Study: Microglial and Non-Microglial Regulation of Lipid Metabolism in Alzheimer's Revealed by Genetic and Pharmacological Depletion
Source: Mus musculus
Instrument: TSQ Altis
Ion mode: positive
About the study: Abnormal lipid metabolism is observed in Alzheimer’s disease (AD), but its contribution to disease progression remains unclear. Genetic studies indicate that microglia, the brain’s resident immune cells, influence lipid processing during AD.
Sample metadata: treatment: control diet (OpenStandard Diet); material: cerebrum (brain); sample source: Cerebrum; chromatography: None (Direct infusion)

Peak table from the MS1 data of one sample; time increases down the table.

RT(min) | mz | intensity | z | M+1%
0.64 | 671.8 | 2.0e5 | - | -
0.65 | 746.2 | 9.1e5 | - | -
0.65 | 687.3 | 4.7e5 | - | -
0.65 | 895.2 | 2.8e5 | - | -
0.65 | 879.7 | 2.5e5 | - | -
0.65 | 980.7 | 2.2e5 | - | -
0.65 | 686.5 | 2.1e5 | - | -
0.68 | 669.0 | 4.7e5 | - | -
0.68 | 935.2 | 4.4e5 | - | -
0.68 | 996.3 | 2.2e5 | - | -
0.68 | 960.3 | 2.1e5 | - | -
0.68 | 638.5 | 1.7e5 | - | -
0.68 | 608.5 | 1.4e5 | - | -
0.68 | 636.9 | 1.4e5 | - | -
0.68 | 628.9 | 1.0e5 | - | -
0.69 | 866.4 | 4.6e5 | - | -
0.69 | 851.5 | 2.8e5 | - | -
0.69 | 889.7 | 2.3e5 | - | -
0.69 | 885.8 | 2.2e5 | - | -
0.69 | 985.6 | 2.2e5 | - | -
0.71 | 751.1 | 5.6e5 | - | -
0.71 | 932.8 | 3.4e5 | - | -
0.71 | 827.6 | 3.4e5 | - | -
0.71 | 929.5 | 2.5e5 | - | -
0.71 | 643.9 | 2.3e5 | - | -
0.71 | 871.9 | 2.1e5 | - | -
0.71 | 706.9 | 2.1e5 | - | -
0.71 | 644.9 | 1.7e5 | - | -
0.71 | 651.1 | 1.7e5 | - | -
0.72 | 629.5 | 5.2e5 | - | -
0.72 | 957.7 | 3.0e5 | - | -
0.72 | 903.2 | 2.5e5 | - | -
0.72 | 962.7 | 2.4e5 | - | -
0.72 | 619.2 | 2.1e5 | - | -
0.72 | 635.4 | 1.9e5 | - | -
0.72 | 622.8 | 1.7e5 | - | -
0.73 | 876.5 | 4.4e5 | - | -
0.73 | 691.2 | 4.3e5 | - | -
0.73 | 940.6 | 3.9e5 | - | -
0.73 | 969.5 | 3.0e5 | - | -
0.73 | 878.7 | 3.0e5 | 1 | 88
0.73 | 992.3 | 2.1e5 | - | -
0.73 | 875.3 | 2.0e5 | - | -
0.73 | 973.3 | 1.9e5 | - | -
0.73 | 655.6 | 1.9e5 | - | -
0.75 | 719.7 | 3.7e5 | - | -
0.75 | 716.5 | 3.2e5 | - | -
0.75 | 882.9 | 2.6e5 | - | -
0.75 | 887.5 | 2.5e5 | - | -
0.75 | 916.4 | 2.4e5 | - | -
0.75 | 879.2 | 2.3e5 | - | -
0.75 | 863.3 | 2.3e5 | - | -
0.75 | 990.0 | 2.1e5 | - | -
0.75 | 685.5 | 2.0e5 | - | -
0.75 | 602.9 | 1.6e5 | - | -
0.75 | 620.1 | 1.4e5 | - | -
0.76 | 906.0 | 4.3e5 | - | -
0.76 | 986.9 | 3.3e5 | - | -
0.76 | 853.4 | 2.7e5 | - | -
0.76 | 877.0 | 2.5e5 | - | -
0.76 | 714.5 | 2.3e5 | - | -
0.76 | 985.2 | 2.2e5 | - | -
0.76 | 613.5 | 1.5e5 | - | -
0.76 | 614.5 | 1.4e5 | - | -
0.76 | 626.1 | 1.1e5 | - | -
0.78 | 745.7 | 5.0e5 | - | -
0.78 | 981.3 | 2.0e5 | - | -
0.78 | 616.8 | 1.6e5 | - | -
0.78 | 662.0 | 1.6e5 | - | -
0.78 | 641.8 | 9.5e4 | - | -
0.79 | 878.3 | 2.6e5 | - | -
0.79 | 923.2 | 2.3e5 | - | -
0.79 | 953.0 | 2.2e5 | - | -
0.79 | 980.5 | 1.9e5 | - | -
0.79 | 686.2 | 1.9e5 | - | -
0.80 | 836.0 | 3.0e5 | - | -
0.80 | 930.0 | 2.9e5 | - | -
0.80 | 922.7 | 2.3e5 | - | -
0.80 | 894.2 | 2.2e5 | - | -
0.80 | 893.1 | 2.2e5 | - | -
0.80 | 932.4 | 2.1e5 | - | -
0.80 | 609.0 | 2.0e5 | - | -
0.80 | 672.2 | 2.0e5 | - | -
0.80 | 629.1 | 1.9e5 | - | -
0.80 | 606.5 | 1.7e5 | - | -
0.82 | 908.8 | 2.2e5 | 1 | 87
0.82 | 689.3 | 2.2e5 | - | -
0.82 | 944.0 | 2.1e5 | - | -
0.82 | 858.0 | 2.1e5 | - | -
0.82 | 715.8 | 2.1e5 | - | -
0.82 | 604.6 | 1.9e5 | - | -
0.82 | 650.6 | 1.7e5 | - | -
0.82 | 637.6 | 1.7e5 | - | -
0.83 | 865.6 | 4.4e5 | - | -
0.83 | 925.2 | 2.4e5 | - | -
0.83 | 905.3 | 2.3e5 | - | -
0.83 | 891.1 | 2.3e5 | - | -
0.83 | 613.0 | 1.7e5 | - | -
0.84 | 897.9 | 2.8e5 | - | -
0.84 | 974.8 | 2.7e5 | - | -
